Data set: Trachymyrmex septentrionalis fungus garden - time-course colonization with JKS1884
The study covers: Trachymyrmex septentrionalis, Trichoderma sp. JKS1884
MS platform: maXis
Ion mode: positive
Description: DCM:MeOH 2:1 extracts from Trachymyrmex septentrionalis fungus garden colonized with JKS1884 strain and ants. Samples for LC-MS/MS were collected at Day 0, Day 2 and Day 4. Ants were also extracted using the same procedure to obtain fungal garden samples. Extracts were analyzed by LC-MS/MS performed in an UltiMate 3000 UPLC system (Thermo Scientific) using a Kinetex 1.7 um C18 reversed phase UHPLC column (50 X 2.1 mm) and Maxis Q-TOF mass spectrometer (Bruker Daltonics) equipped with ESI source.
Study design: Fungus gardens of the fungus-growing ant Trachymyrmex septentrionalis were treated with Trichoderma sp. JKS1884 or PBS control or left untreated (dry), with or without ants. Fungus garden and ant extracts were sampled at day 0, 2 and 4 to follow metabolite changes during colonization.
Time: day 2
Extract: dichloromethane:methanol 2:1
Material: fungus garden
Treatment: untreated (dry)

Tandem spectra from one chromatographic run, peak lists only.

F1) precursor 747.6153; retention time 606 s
```
* 135.1198;0.086
* 159.1179;0.052
* 173.1178;0.054
* 184.0794;0.088
* 191.1199;0.055
* 231.1285;0.062
* 308.2889;0.057
* 353.2289;0.054
* 467.3827;0.070
* 575.4899;0.055
* 605.5387;0.064
* 745.5119;0.052
* 745.6063;0.052
* 747.6116;1.000
```

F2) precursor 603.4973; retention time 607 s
```
* 107.0879;0.054
* 177.0911;0.046
* 191.1809;0.035
* 193.0878;0.038
* 207.0967;0.035
* 284.3326;0.036
* 305.2597;0.036
* 324.3558;0.041
* 326.3845;0.039
* 385.2218;0.037
* 531.2230;0.036
* 601.4783;1.000
* 603.4930;0.955
```

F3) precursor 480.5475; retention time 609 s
```
* 123.1114;0.046
* 125.1326;0.049
* 203.1761;0.039
* 228.2625;0.076
* 256.2996;0.060
* 292.1562;0.042
* 352.3847;0.039
* 381.1752;0.054
* 443.3279;0.045
* 464.5291;0.047
* 478.2833;0.038
* 478.5316;0.046
* 480.5454;1.000
```

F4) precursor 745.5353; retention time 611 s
```
* 247.1376;0.100
* 301.1353;0.091
* 333.2072;0.084
* 335.2230;0.232
* 433.3074;1.000
* 434.3191;0.162
* 492.3226;0.152
* 493.3124;0.102
* 505.3231;0.240
* 616.4439;0.090
* 616.4683;0.098
* 657.4406;0.185
* 658.4541;0.097
* 727.5290;0.124
```

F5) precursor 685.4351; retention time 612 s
```
* 685.4354;1.000
```

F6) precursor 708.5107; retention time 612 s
```
* 439.2014;0.173
* 440.2085;0.034
* 495.2641;0.914
* 496.2687;0.273
* 497.2709;0.049
* 551.3270;1.000
* 552.3314;0.352
* 553.3331;0.047
* 607.3902;0.864
* 608.3935;0.372
* 609.3937;0.053
* 663.4539;0.535
* 664.4583;0.217
* 665.4611;0.052
```

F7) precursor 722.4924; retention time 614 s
```
* 439.2027;0.127
* 495.2645;0.650
* 496.2668;0.181
* 497.2724;0.041
* 551.3272;0.599
* 552.3302;0.208
* 553.3328;0.048
* 607.3904;0.440
* 608.3928;0.181
* 609.3978;0.041
* 663.4523;0.205
* 664.4543;0.088
* 685.4351;1.000
* 686.4378;0.064
```

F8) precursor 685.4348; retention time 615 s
```
* 685.4349;1.000
```

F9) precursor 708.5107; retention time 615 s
```
* 439.2004;0.181
* 440.2079;0.062
* 495.2644;1.000
* 496.2687;0.298
* 497.2707;0.054
* 551.3270;0.997
* 552.3310;0.363
* 553.3330;0.081
* 607.3893;0.849
* 608.3932;0.316
* 609.3947;0.065
* 663.4526;0.524
* 664.4567;0.228
* 665.4554;0.057
```

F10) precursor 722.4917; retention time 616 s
```
* 439.2018;0.123
* 495.2641;0.664
* 496.2682;0.158
* 497.2710;0.036
* 551.3273;0.655
* 552.3289;0.217
* 553.3347;0.048
* 607.3907;0.524
* 608.3934;0.211
* 609.3930;0.064
* 663.4532;0.232
* 664.4572;0.096
* 685.4346;1.000
* 686.4363;0.051
```

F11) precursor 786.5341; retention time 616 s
```
* 123.0966;0.104
* 124.0905;1.000
* 125.0886;0.175
* 184.0753;0.082
* 439.2035;0.047
* 495.2637;0.245
* 496.2673;0.075
* 551.3244;0.244
* 552.3301;0.131
* 607.3885;0.259
* 608.3932;0.108
* 609.3958;0.040
* 663.4495;0.152
* 664.4517;0.089
```

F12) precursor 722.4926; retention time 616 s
```
* 439.2013;0.067
* 495.2646;0.396
* 496.2683;0.130
* 497.2710;0.022
* 551.3287;0.356
* 552.3304;0.134
* 553.3359;0.026
* 607.3886;0.266
* 608.3959;0.114
* 609.3972;0.026
* 663.4537;0.118
* 664.4561;0.056
* 685.4350;1.000
* 686.4383;0.064
```

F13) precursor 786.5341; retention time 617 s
```
* 123.0970;0.038
* 124.0905;1.000
* 125.0859;0.181
* 184.0744;0.206
* 185.0788;0.019
* 495.2661;0.111
* 496.2681;0.053
* 505.3708;0.018
* 551.3277;0.170
* 552.3233;0.038
* 607.3897;0.101
* 608.3974;0.030
* 609.4062;0.018
* 663.4578;0.071
```

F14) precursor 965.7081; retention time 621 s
```
* 669.4696;0.325
* 685.4600;0.392
* 686.4693;0.281
* 697.4603;0.278
* 708.4944;0.318
* 725.4984;0.709
* 726.5025;0.444
* 749.4991;0.692
* 750.4965;0.318
* 819.5640;0.450
* 837.5842;1.000
* 838.5928;0.432
* 877.6161;0.483
* 965.7121;0.521
```

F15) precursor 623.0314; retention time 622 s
```
* 300.3242;0.494
* 301.3284;0.142
* 331.9554;0.196
* 393.9674;0.246
* 413.9727;0.295
* 415.9622;0.125
* 455.9857;0.320
* 475.9861;0.179
* 477.9891;0.332
* 540.0057;0.846
* 541.0081;0.208
* 558.0131;0.251
* 620.7025;0.724
* 623.0295;1.000
```

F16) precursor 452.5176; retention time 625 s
```
* 169.0956;0.029
* 183.0303;0.027
* 200.2337;0.050
* 256.2946;0.038
* 257.1082;0.027
* 284.2924;0.038
* 284.3325;0.058
* 300.3257;0.290
* 301.3302;0.039
* 310.3465;0.033
* 327.8362;0.033
* 356.3723;0.049
* 405.2137;0.034
* 452.5159;1.000
```

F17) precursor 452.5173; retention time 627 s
```
* 121.1111;0.043
* 170.1547;0.028
* 200.2391;0.064
* 252.1327;0.034
* 256.2980;0.040
* 284.3328;0.094
* 285.3361;0.032
* 300.3256;0.285
* 301.3222;0.031
* 317.2758;0.034
* 339.3833;0.037
* 356.3936;0.042
* 380.3760;0.029
* 452.5159;1.000
```

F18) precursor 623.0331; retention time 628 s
```
* 300.2867;0.160
* 300.3237;0.539
* 301.3255;0.177
* 351.9717;0.102
* 475.9909;0.093
* 477.9810;0.194
* 517.4584;0.136
* 540.0062;0.568
* 541.0199;0.145
* 558.0077;0.125
* 620.6310;0.094
* 620.7048;0.980
* 621.4218;0.318
* 623.0336;1.000
```

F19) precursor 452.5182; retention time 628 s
```
* 95.0826;0.023
* 200.2279;0.027
* 201.2435;0.026
* 256.2903;0.027
* 284.3322;0.061
* 300.3275;0.177
* 307.1551;0.029
* 326.3456;0.025
* 341.4228;0.024
* 356.3889;0.046
* 437.4955;0.027
* 452.5171;1.000
```

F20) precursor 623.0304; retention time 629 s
```
* 121.1026;0.061
* 300.3257;0.571
* 301.3274;0.104
* 331.9510;0.083
* 415.9791;0.098
* 455.9911;0.115
* 477.9883;0.280
* 540.0085;0.426
* 541.0151;0.153
* 558.0167;0.125
* 620.6445;0.080
* 620.7071;0.810
* 621.4116;0.082
* 623.0317;1.000
```

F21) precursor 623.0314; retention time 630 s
```
* 300.2817;0.099
* 300.3245;0.231
* 301.3257;0.132
* 393.9722;0.060
* 415.9703;0.065
* 475.9949;0.057
* 477.9911;0.120
* 540.0049;0.326
* 558.0170;0.091
* 620.4164;0.068
* 620.4498;0.052
* 620.7099;0.664
* 621.4083;0.090
* 623.0311;1.000
```

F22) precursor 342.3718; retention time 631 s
```
* 128.1448;0.031
* 156.1779;0.034
* 198.2237;0.020
* 216.2295;0.029
* 226.2526;0.016
* 240.2736;0.031
* 254.2857;0.297
* 255.2898;0.073
* 272.2953;0.215
* 282.3195;0.028
* 300.3289;0.018
* 310.3564;0.016
* 340.3924;1.000
* 342.3770;0.067
```

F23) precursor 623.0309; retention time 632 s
```
* 290.9323;0.112
* 300.3237;0.685
* 301.3269;0.141
* 331.9579;0.118
* 393.9679;0.141
* 413.9768;0.151
* 455.9865;0.253
* 475.9911;0.282
* 477.9876;0.318
* 540.0049;1.000
* 541.0112;0.163
* 558.0167;0.249
* 620.7098;0.801
* 623.0322;0.949
```

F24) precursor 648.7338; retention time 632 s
```
* 123.1168;0.036
* 163.1497;0.037
* 183.0654;0.034
* 184.0760;0.035
* 223.1725;0.038
* 243.1352;0.040
* 251.1746;0.042
* 311.3355;0.038
* 338.0331;0.038
* 340.3905;0.067
* 385.2936;0.040
* 646.5438;0.044
* 646.7296;0.120
* 648.7348;1.000
```

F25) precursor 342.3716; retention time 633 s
```
* 116.9792;0.023
* 142.1622;0.022
* 198.2209;0.026
* 200.2033;0.020
* 212.2354;0.030
* 240.2583;0.024
* 254.2845;0.293
* 255.2888;0.076
* 256.2982;0.051
* 272.2936;0.096
* 273.2946;0.045
* 282.3155;0.032
* 310.3441;0.095
* 340.3928;1.000
```

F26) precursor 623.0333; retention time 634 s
```
* 287.9435;0.162
* 300.3261;0.740
* 301.3344;0.298
* 331.9536;0.204
* 393.9701;0.334
* 413.9761;0.169
* 455.9910;0.178
* 475.9962;0.330
* 477.9878;0.328
* 540.0065;0.875
* 558.0224;0.258
* 620.7047;0.801
* 621.4149;0.143
* 623.0320;1.000
```

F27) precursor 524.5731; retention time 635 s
```
* 267.2751;0.147
* 268.3011;0.272
* 270.3116;0.109
* 272.2894;0.081
* 282.3172;0.172
* 296.3311;0.177
* 297.3296;0.087
* 300.3228;0.064
* 367.1972;0.065
* 370.3629;0.179
* 371.3645;0.110
* 522.5612;0.550
* 522.5970;1.000
* 524.5748;0.583
```

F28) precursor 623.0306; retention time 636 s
```
* 300.2875;0.138
* 300.3246;0.615
* 301.3258;0.114
* 311.9490;0.113
* 413.9761;0.131
* 455.9846;0.157
* 475.9902;0.208
* 477.9866;0.232
* 540.0062;0.712
* 541.0065;0.117
* 558.0129;0.182
* 620.7022;0.954
* 621.4208;0.139
* 623.0300;1.000
```

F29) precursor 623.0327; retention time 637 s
```
* 245.9383;0.141
* 300.3222;0.444
* 301.3342;0.120
* 373.9687;0.121
* 393.9700;0.268
* 413.9767;0.164
* 455.9854;0.151
* 475.9873;0.357
* 477.9872;0.183
* 540.0063;0.911
* 558.0208;0.200
* 620.6450;0.128
* 620.7060;1.000
* 623.0341;0.744
```

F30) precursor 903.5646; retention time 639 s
```
* 460.2254;0.181
* 492.2512;0.190
* 519.2392;0.187
* 520.2446;1.000
* 521.2480;0.310
* 548.2845;0.147
* 575.2567;0.172
* 593.2740;0.200
* 606.2838;0.812
* 607.2822;0.329
* 635.2863;0.135
* 885.5444;0.169
* 886.5651;0.316
* 903.5613;0.862
```

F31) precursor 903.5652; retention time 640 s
```
* 460.2269;0.166
* 492.2500;0.311
* 519.2382;0.234
* 520.2443;0.897
* 521.2484;0.365
* 548.2753;0.181
* 575.2623;0.134
* 593.2757;0.126
* 606.2809;1.000
* 607.2869;0.410
* 635.2829;0.133
* 885.5507;0.153
* 886.5652;0.203
* 903.5665;0.867
```

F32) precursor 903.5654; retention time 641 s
```
* 460.2260;0.169
* 492.2540;0.274
* 505.2195;0.132
* 519.2375;0.319
* 520.2449;1.000
* 521.2493;0.341
* 548.2787;0.198
* 575.2670;0.143
* 593.2694;0.130
* 606.2819;0.842
* 607.2872;0.305
* 635.2847;0.170
* 886.5652;0.156
* 903.5628;0.922
```

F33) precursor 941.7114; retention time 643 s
```
* 335.2191;0.263
* 377.2644;0.131
* 541.3854;0.141
* 629.4746;0.198
* 701.5084;0.232
* 765.5226;0.471
* 766.5204;0.266
* 823.6099;0.176
* 835.6118;0.266
* 836.6030;0.247
* 853.6147;1.000
* 854.6191;0.541
* 855.6206;0.197
* 923.6813;0.126
```

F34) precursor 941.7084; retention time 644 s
```
* 335.2168;0.242
* 541.3856;0.206
* 629.4764;0.202
* 684.5027;0.174
* 701.4910;0.364
* 713.4955;0.218
* 765.5279;0.577
* 766.5345;0.243
* 835.6044;0.232
* 836.6182;0.194
* 853.6154;1.000
* 854.6196;0.576
* 923.7032;0.223
* 941.7032;0.191
```

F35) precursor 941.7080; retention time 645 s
```
* 253.0701;0.357
* 335.2198;0.471
* 377.2654;0.320
* 461.3576;0.308
* 611.4635;0.285
* 629.4804;0.381
* 683.4835;0.292
* 701.5058;0.575
* 724.5251;0.382
* 765.5289;0.604
* 835.6096;0.555
* 836.6185;0.311
* 853.6116;1.000
* 854.6262;0.654
```

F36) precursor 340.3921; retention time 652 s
```
* 159.0931;0.035
* 254.2865;0.034
* 297.3324;0.037
* 340.3920;1.000
```

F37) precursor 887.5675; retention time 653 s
```
* 167.0368;0.038
* 169.0810;0.037
* 171.1207;0.049
* 181.0366;0.059
* 195.0649;0.040
* 461.3582;0.070
* 503.3225;0.047
* 547.2921;0.052
* 573.4961;0.046
* 827.5612;0.044
* 869.7302;0.038
* 887.5699;1.000
```

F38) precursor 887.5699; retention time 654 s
```
* 149.1305;0.084
* 186.1385;0.067
* 195.1043;0.062
* 217.1172;0.062
* 322.1546;0.083
* 377.2355;0.064
* 377.2631;0.064
* 435.2908;0.063
* 449.2837;0.059
* 461.3559;0.068
* 593.2665;0.057
* 645.5088;0.090
* 716.5705;0.074
* 887.5684;1.000
```

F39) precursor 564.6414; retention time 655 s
```
* 99.0996;0.013
* 131.0849;0.010
* 256.2948;0.010
* 296.3329;0.010
* 308.2797;0.010
* 310.3068;0.018
* 312.3568;0.015
* 313.3706;0.013
* 328.3579;0.030
* 356.3831;0.017
* 370.4018;0.011
* 561.3849;0.022
* 562.5975;0.017
* 564.6411;1.000
```

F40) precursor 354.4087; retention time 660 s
```
* 97.1074;0.005
* 170.1896;0.005
* 268.3031;0.007
* 282.3161;0.033
* 283.3208;0.005
* 295.1475;0.007
* 300.3265;0.260
* 301.3286;0.031
* 310.3481;0.006
* 352.1875;0.005
* 354.4083;1.000
```

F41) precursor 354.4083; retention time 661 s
```
* 202.2211;0.006
* 251.1276;0.005
* 282.3160;0.041
* 300.3251;0.365
* 301.3300;0.045
* 310.3470;0.006
* 354.4080;1.000
```

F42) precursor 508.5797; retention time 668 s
```
* 135.9759;0.009
* 162.1573;0.012
* 167.9967;0.011
* 228.2656;0.011
* 256.2971;0.025
* 257.3044;0.015
* 283.3122;0.010
* 284.3303;0.059
* 300.3345;0.010
* 340.3549;0.009
* 356.3788;0.011
* 505.3122;0.009
* 506.5731;0.030
* 508.5793;1.000
```

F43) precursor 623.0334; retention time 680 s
```
* 290.9236;0.243
* 300.2931;0.240
* 300.3255;0.816
* 393.9675;0.274
* 415.9638;0.247
* 455.9984;0.211
* 475.9877;0.193
* 477.9906;0.500
* 540.0059;0.882
* 558.0107;0.476
* 604.6449;0.196
* 620.7087;1.000
* 621.4113;0.217
* 623.0276;0.857
```

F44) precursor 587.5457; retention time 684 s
```
* 115.9693;0.049
* 205.1648;0.037
* 247.2426;0.038
* 249.1456;0.036
* 324.0310;0.033
* 585.5457;0.037
* 587.5452;1.000
```

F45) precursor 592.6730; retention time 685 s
```
* 193.0814;0.007
* 220.1415;0.008
* 239.1003;0.007
* 284.3257;0.007
* 310.3185;0.007
* 314.3486;0.010
* 340.3924;0.011
* 341.3893;0.010
* 356.3858;0.064
* 357.3912;0.021
* 589.3864;0.010
* 589.5542;0.027
* 590.6672;0.038
* 592.6729;1.000
```

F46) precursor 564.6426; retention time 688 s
```
* 281.2954;0.116
* 282.2796;0.610
* 283.2824;0.092
* 284.2819;0.032
* 284.3353;0.021
* 299.3029;0.088
* 300.3129;0.028
* 309.3274;0.099
* 310.3088;0.591
* 311.3119;0.164
* 312.3223;0.025
* 327.3389;0.080
* 328.3545;0.041
* 564.6417;1.000
```

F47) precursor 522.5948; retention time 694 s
```
* 111.1253;0.058
* 175.1123;0.068
* 237.0897;0.059
* 239.2456;0.081
* 268.2997;0.337
* 270.3058;0.111
* 271.0946;0.055
* 275.2754;0.054
* 283.3127;0.057
* 296.1962;0.056
* 296.3388;0.138
* 326.3455;0.058
* 506.5694;0.140
* 522.5943;1.000
```

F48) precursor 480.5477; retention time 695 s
```
* 244.2701;0.036
* 256.2650;0.057
* 256.3020;0.055
* 257.2997;0.039
* 282.3105;0.039
* 284.3371;0.080
* 300.3236;0.035
* 312.3567;0.033
* 328.3444;0.033
* 356.3859;0.142
* 357.3919;0.069
* 437.9682;0.047
* 478.5292;0.058
* 480.5451;1.000
```

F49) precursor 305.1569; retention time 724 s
```
* 212.2404;0.079
* 247.2412;0.031
* 262.1576;0.035
* 276.1648;0.035
* 287.1672;0.030
* 303.1353;0.045
* 303.1867;0.034
* 305.1589;1.000
```

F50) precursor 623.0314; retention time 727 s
```
* 291.9399;0.135
* 300.3238;0.226
* 331.9498;0.200
* 393.9701;0.337
* 413.9803;0.237
* 415.9760;0.160
* 455.9821;0.176
* 475.9967;0.325
* 477.9839;0.522
* 540.0058;1.000
* 541.0051;0.158
* 558.0142;0.417
* 620.7081;0.731
* 623.0307;0.999
```

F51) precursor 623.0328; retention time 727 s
```
* 289.9451;0.129
* 331.9538;0.183
* 351.9520;0.109
* 393.9697;0.263
* 413.9774;0.169
* 415.9729;0.165
* 455.9911;0.201
* 475.9950;0.262
* 477.9881;0.320
* 540.0052;0.812
* 541.0068;0.150
* 558.0170;0.409
* 620.7073;0.383
* 623.0320;1.000
```

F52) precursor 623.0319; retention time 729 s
```
* 289.9435;0.111
* 331.9565;0.116
* 351.9631;0.146
* 373.9633;0.103
* 393.9693;0.353
* 415.9698;0.151
* 455.9877;0.236
* 475.9925;0.247
* 477.9896;0.516
* 540.0071;1.000
* 541.0023;0.134
* 558.0165;0.310
* 620.7061;0.212
* 623.0311;0.964
```

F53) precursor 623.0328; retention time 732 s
```
* 226.9522;0.101
* 291.9395;0.092
* 331.9567;0.174
* 393.9676;0.145
* 413.9725;0.106
* 415.9701;0.145
* 455.9869;0.195
* 475.9917;0.174
* 477.9885;0.345
* 540.0037;1.000
* 541.0063;0.137
* 558.0141;0.288
* 620.7100;0.114
* 623.0328;0.715
```

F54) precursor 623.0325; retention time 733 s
```
* 226.9537;0.113
* 331.9545;0.154
* 351.9637;0.095
* 393.9686;0.271
* 413.9736;0.147
* 415.9682;0.160
* 455.9895;0.192
* 457.9859;0.072
* 475.9955;0.263
* 477.9879;0.337
* 540.0095;1.000
* 541.0075;0.125
* 558.0127;0.328
* 623.0302;0.887
```

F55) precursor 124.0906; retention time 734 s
```
* 107.0650;0.060
* 107.0776;0.084
* 108.0763;0.020
* 120.0875;0.020
* 122.1009;0.109
* 124.0900;1.000
```

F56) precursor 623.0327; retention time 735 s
```
* 329.9600;0.090
* 331.9559;0.064
* 351.9580;0.082
* 393.9703;0.290
* 413.9767;0.219
* 415.9707;0.183
* 455.9838;0.178
* 457.9826;0.067
* 475.9882;0.154
* 477.9881;0.408
* 540.0039;0.881
* 541.0051;0.098
* 558.0156;0.318
* 623.0330;1.000
```

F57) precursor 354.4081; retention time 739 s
```
* 140.1519;0.016
* 166.8755;0.017
* 172.0953;0.040
* 183.0390;0.016
* 189.1251;0.028
* 214.1162;0.016
* 215.0341;0.019
* 230.1404;0.126
* 233.1639;0.019
* 237.1107;0.019
* 254.1377;0.024
* 271.1669;0.017
* 311.2881;0.022
* 354.4062;1.000
```

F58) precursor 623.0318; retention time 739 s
```
* 331.9532;0.100
* 351.9566;0.117
* 393.9706;0.277
* 413.9762;0.164
* 415.9704;0.111
* 455.9873;0.215
* 457.9802;0.063
* 475.9936;0.223
* 477.9883;0.406
* 478.9895;0.059
* 540.0056;1.000
* 541.0067;0.092
* 558.0162;0.374
* 623.0314;0.821
```

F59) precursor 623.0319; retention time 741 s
```
* 289.9442;0.086
* 331.9511;0.112
* 351.9580;0.062
* 393.9691;0.228
* 413.9749;0.145
* 415.9720;0.119
* 455.9845;0.214
* 457.9832;0.064
* 475.9916;0.240
* 477.9867;0.363
* 540.0047;0.965
* 541.0081;0.137
* 558.0150;0.321
* 623.0311;1.000
```

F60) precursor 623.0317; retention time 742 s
```
* 289.9446;0.074
* 331.9532;0.099
* 351.9626;0.097
* 393.9708;0.199
* 413.9769;0.131
* 415.9703;0.127
* 455.9886;0.206
* 457.9823;0.072
* 475.9968;0.176
* 477.9885;0.327
* 540.0051;1.000
* 541.0082;0.111
* 558.0186;0.309
* 623.0331;0.906
```

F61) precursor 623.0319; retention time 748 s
```
* 289.9442;0.054
* 331.9532;0.092
* 351.9592;0.086
* 353.9569;0.050
* 393.9702;0.181
* 413.9769;0.116
* 415.9733;0.117
* 455.9871;0.173
* 475.9940;0.200
* 477.9883;0.357
* 540.0049;0.905
* 541.0088;0.120
* 558.0170;0.275
* 623.0322;1.000
```

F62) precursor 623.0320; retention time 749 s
```
* 289.9423;0.074
* 331.9536;0.098
* 351.9592;0.073
* 393.9697;0.214
* 413.9757;0.146
* 415.9722;0.128
* 455.9866;0.180
* 457.9814;0.053
* 475.9933;0.231
* 477.9884;0.358
* 540.0052;1.000
* 541.0086;0.119
* 558.0149;0.307
* 623.0322;0.904
```

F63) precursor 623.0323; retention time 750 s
```
* 289.9440;0.072
* 331.9530;0.122
* 351.9600;0.107
* 353.9547;0.059
* 393.9701;0.250
* 413.9767;0.164
* 415.9724;0.147
* 455.9871;0.212
* 475.9928;0.231
* 477.9894;0.411
* 540.0057;1.000
* 541.0090;0.120
* 558.0172;0.333
* 623.0325;0.963
```

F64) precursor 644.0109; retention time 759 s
```
* 176.9399;0.076
* 214.9175;0.092
* 248.9811;0.112
* 250.9409;0.175
* 275.1473;0.071
* 459.9933;0.072
* 518.0092;0.098
* 602.0219;0.463
* 603.0312;0.163
* 619.9533;0.070
* 622.0195;0.127
* 636.1684;0.088
* 637.9839;0.103
* 644.0104;1.000
```

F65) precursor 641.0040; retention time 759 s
```
* 250.9344;0.135
* 290.8748;0.104
* 330.0029;0.139
* 394.9712;0.107
* 467.1991;0.107
* 477.9879;0.093
* 562.0170;0.099
* 582.0062;0.100
* 602.0218;1.000
* 603.0248;0.234
* 604.0458;0.196
* 622.0355;0.139
* 631.0269;0.149
* 641.0084;0.100
```

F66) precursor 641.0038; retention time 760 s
```
* 116.9621;0.111
* 458.1698;0.132
* 511.2708;0.114
* 516.7405;0.114
* 532.7204;0.141
* 540.0091;0.113
* 549.5536;0.141
* 582.0272;0.169
* 602.0240;1.000
* 603.0280;0.187
* 622.0186;0.174
* 622.0443;0.177
* 631.0983;0.118
* 641.0068;0.230
```

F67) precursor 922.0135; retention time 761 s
```
* 268.9530;0.042
* 287.8660;0.044
* 303.1518;0.057
* 448.8322;0.047
* 492.8382;0.046
* 542.8832;0.056
* 620.4409;0.046
* 622.0299;0.340
* 673.7782;0.042
* 677.9634;0.079
* 713.6350;0.042
* 754.9614;0.055
* 789.9905;0.045
* 922.0134;1.000
```

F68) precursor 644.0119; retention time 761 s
```
* 266.9126;0.115
* 373.9572;0.074
* 452.7259;0.079
* 455.9904;0.101
* 517.9988;0.091
* 538.0375;0.071
* 540.0189;0.071
* 564.1149;0.067
* 582.0189;0.068
* 602.0204;0.590
* 603.0193;0.131
* 622.0261;0.182
* 637.9694;0.070
* 644.0141;1.000
```

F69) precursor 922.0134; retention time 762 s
```
* 312.9843;0.032
* 320.9896;0.030
* 453.8245;0.032
* 517.0086;0.032
* 551.2415;0.036
* 590.7039;0.029
* 602.0286;0.041
* 622.0487;0.088
* 690.3132;0.041
* 705.9867;0.102
* 786.8079;0.042
* 807.5167;0.032
* 815.0456;0.036
* 922.0179;1.000
```

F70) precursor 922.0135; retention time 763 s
```
* 147.1095;0.039
* 192.9739;0.038
* 221.0437;0.046
* 224.9033;0.040
* 249.8969;0.037
* 417.9973;0.046
* 497.3114;0.035
* 607.8057;0.041
* 622.0245;0.120
* 623.0328;0.049
* 670.4779;0.062
* 705.9869;0.151
* 706.9974;0.039
* 922.0103;1.000
```

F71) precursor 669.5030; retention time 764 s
```
* 469.1681;0.047
* 472.7485;0.045
* 477.9846;0.062
* 483.1956;0.045
* 502.7551;0.045
* 540.0096;0.138
* 559.4266;0.052
* 582.0248;0.058
* 602.0240;0.268
* 618.6842;0.050
* 622.0334;1.000
* 623.0247;0.215
* 628.9733;0.044
* 640.9993;0.083
```

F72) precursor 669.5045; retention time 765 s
```
* 242.0448;0.050
* 250.9411;0.043
* 377.0807;0.042
* 416.1638;0.042
* 455.9942;0.091
* 477.9962;0.052
* 540.0012;0.214
* 600.0327;0.043
* 602.0196;0.332
* 617.9770;0.065
* 622.0272;1.000
* 623.0381;0.207
* 624.0458;0.079
* 641.0059;0.058
```

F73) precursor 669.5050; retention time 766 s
```
* 129.8687;0.056
* 250.9411;0.057
* 289.9094;0.053
* 393.9711;0.078
* 477.9875;0.127
* 478.9615;0.057
* 540.0086;0.246
* 541.0150;0.063
* 582.0236;0.071
* 602.0206;0.375
* 622.0331;1.000
* 623.0327;0.344
* 624.0319;0.055
* 648.9863;0.060
```

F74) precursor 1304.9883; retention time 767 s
```
* 622.0231;0.417
* 683.9622;0.133
* 685.9604;0.061
* 701.9596;1.000
* 702.9691;0.146
* 703.9604;0.413
* 705.9403;0.068
* 706.9906;0.057
* 711.9559;0.078
* 904.5620;0.067
* 964.6163;0.081
* 1015.4856;0.057
* 1130.5897;0.055
* 1139.8855;0.057
```

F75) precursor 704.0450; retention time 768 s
```
* 111.9680;0.077
* 328.0006;0.063
* 536.7384;0.063
* 564.9178;0.066
* 581.9650;0.059
* 582.0075;0.160
* 591.6100;0.065
* 602.0096;0.216
* 622.0366;0.167
* 644.0104;1.000
* 645.0165;0.169
* 657.9949;0.072
* 659.9841;0.078
* 686.0034;0.082
```

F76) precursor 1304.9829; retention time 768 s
```
* 230.8890;0.062
* 502.6530;0.062
* 546.1366;0.058
* 622.0238;0.435
* 623.0391;0.153
* 683.9484;0.357
* 701.9562;1.000
* 702.9521;0.207
* 703.9582;0.432
* 711.9573;0.061
* 713.9519;0.103
* 931.1919;0.064
* 992.4532;0.065
* 1304.9751;0.256
```

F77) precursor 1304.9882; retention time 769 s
```
* 622.0249;0.534
* 623.0222;0.054
* 683.9479;0.109
* 685.9709;0.048
* 701.9680;1.000
* 702.9667;0.101
* 703.9603;0.325
* 705.0067;0.063
* 705.9741;0.054
* 713.9482;0.052
* 733.9317;0.054
* 830.6421;0.058
* 908.8103;0.058
* 1079.1771;0.048
```

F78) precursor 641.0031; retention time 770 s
```
* 373.9734;0.072
* 450.8108;0.031
* 508.3133;0.031
* 518.0079;0.062
* 519.0049;0.056
* 519.9978;0.040
* 540.0017;0.039
* 582.0186;0.064
* 602.0230;1.000
* 603.0239;0.153
* 619.9719;0.051
* 622.0289;0.064
* 629.0600;0.030
* 641.0031;0.081
```

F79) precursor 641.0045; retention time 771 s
```
* 246.8892;0.036
* 300.9832;0.036
* 415.9815;0.041
* 436.0206;0.037
* 455.9799;0.093
* 526.7080;0.036
* 540.0117;0.085
* 542.0018;0.036
* 582.0231;0.039
* 602.0164;1.000
* 603.0219;0.154
* 604.0162;0.037
* 622.0389;0.106
* 640.9969;0.079
```

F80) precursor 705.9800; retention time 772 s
```
* 250.9449;0.060
* 254.9458;0.066
* 455.9679;0.064
* 465.9907;0.055
* 496.1227;0.052
* 602.0233;0.236
* 622.0376;0.142
* 623.0396;0.111
* 624.0279;0.060
* 639.9602;0.060
* 644.0126;1.000
* 645.0095;0.086
* 685.9656;0.072
* 705.9776;0.260
```

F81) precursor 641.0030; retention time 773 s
```
* 393.9666;0.058
* 435.9754;0.048
* 446.7334;0.049
* 518.0027;0.070
* 520.0278;0.046
* 540.0088;0.072
* 582.0163;0.083
* 583.0249;0.045
* 602.0233;1.000
* 603.0271;0.250
* 604.0310;0.044
* 622.0369;0.056
* 637.9605;0.051
* 641.0085;0.152
```

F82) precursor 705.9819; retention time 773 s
```
* 119.0893;0.064
* 152.9816;0.062
* 499.9791;0.059
* 514.6731;0.068
* 521.0055;0.063
* 554.8715;0.067
* 562.6623;0.065
* 566.3195;0.070
* 602.0212;0.293
* 622.0281;0.175
* 644.0148;1.000
* 644.9998;0.095
* 686.0209;0.103
* 705.9844;0.398
```

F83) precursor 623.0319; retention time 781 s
```
* 289.9420;0.070
* 331.9520;0.119
* 351.9590;0.078
* 393.9695;0.237
* 413.9767;0.151
* 415.9706;0.161
* 455.9873;0.213
* 457.9821;0.070
* 475.9918;0.248
* 477.9873;0.396
* 540.0056;1.000
* 541.0074;0.109
* 558.0173;0.342
* 623.0320;0.985
```

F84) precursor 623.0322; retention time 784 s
```
* 289.9435;0.076
* 331.9539;0.115
* 351.9603;0.096
* 393.9698;0.230
* 413.9755;0.173
* 415.9720;0.146
* 455.9879;0.203
* 457.9826;0.062
* 475.9926;0.251
* 477.9886;0.392
* 540.0061;1.000
* 541.0089;0.115
* 558.0165;0.359
* 623.0324;0.989
```

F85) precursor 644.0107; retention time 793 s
```
* 413.9853;0.064
* 455.9796;0.067
* 466.8645;0.057
* 518.0060;0.094
* 521.9988;0.111
* 538.0079;0.065
* 540.0048;0.091
* 582.0113;0.095
* 585.6831;0.056
* 599.9201;0.068
* 602.0251;1.000
* 603.0205;0.071
* 617.9661;0.087
* 644.0098;0.700
```

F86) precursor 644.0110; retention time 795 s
```
* 267.9356;0.105
* 312.0081;0.071
* 393.9760;0.083
* 518.0004;0.198
* 520.0145;0.077
* 577.9758;0.074
* 582.0211;0.101
* 597.9536;0.071
* 602.0234;0.662
* 603.0106;0.083
* 619.9898;0.100
* 622.0505;0.089
* 639.9622;0.109
* 644.0134;1.000
```

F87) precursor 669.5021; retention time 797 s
```
* 135.0105;0.040
* 452.0401;0.053
* 502.7426;0.046
* 540.0033;0.074
* 557.9933;0.040
* 594.7618;0.040
* 602.0186;0.192
* 602.0845;0.059
* 603.0221;0.088
* 621.9648;0.053
* 622.0304;1.000
* 623.0300;0.157
* 625.0284;0.040
* 649.0035;0.081
```

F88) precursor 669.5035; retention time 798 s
```
* 158.9721;0.042
* 360.0146;0.062
* 540.0191;0.049
* 541.0123;0.076
* 581.9990;0.083
* 602.0255;0.140
* 621.9149;0.054
* 622.0312;1.000
* 623.0248;0.158
* 624.0287;0.043
* 640.9997;0.116
```

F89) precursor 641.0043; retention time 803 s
```
* 345.0739;0.070
* 393.9789;0.050
* 455.9908;0.066
* 487.1791;0.066
* 512.0168;0.050
* 518.0018;0.087
* 542.0115;0.075
* 581.9772;0.055
* 582.0255;0.141
* 583.0087;0.062
* 602.0194;1.000
* 603.0273;0.133
* 619.9471;0.056
* 641.0038;0.219
```

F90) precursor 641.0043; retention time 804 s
```
* 191.9259;0.056
* 393.9656;0.069
* 477.9933;0.060
* 518.0110;0.056
* 538.0045;0.080
* 538.0391;0.061
* 540.0007;0.081
* 582.0084;0.074
* 602.0321;1.000
* 603.0314;0.128
* 619.9601;0.104
* 640.9993;0.135
```

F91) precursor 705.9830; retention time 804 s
```
* 518.0010;0.046
* 582.0134;0.069
* 595.7252;0.054
* 599.1395;0.049
* 602.0233;0.414
* 603.0237;0.051
* 604.0357;0.070
* 622.0374;0.103
* 639.9533;0.059
* 644.0044;1.000
* 645.0094;0.186
* 685.9771;0.113
* 703.9831;0.063
* 705.9838;0.303
```
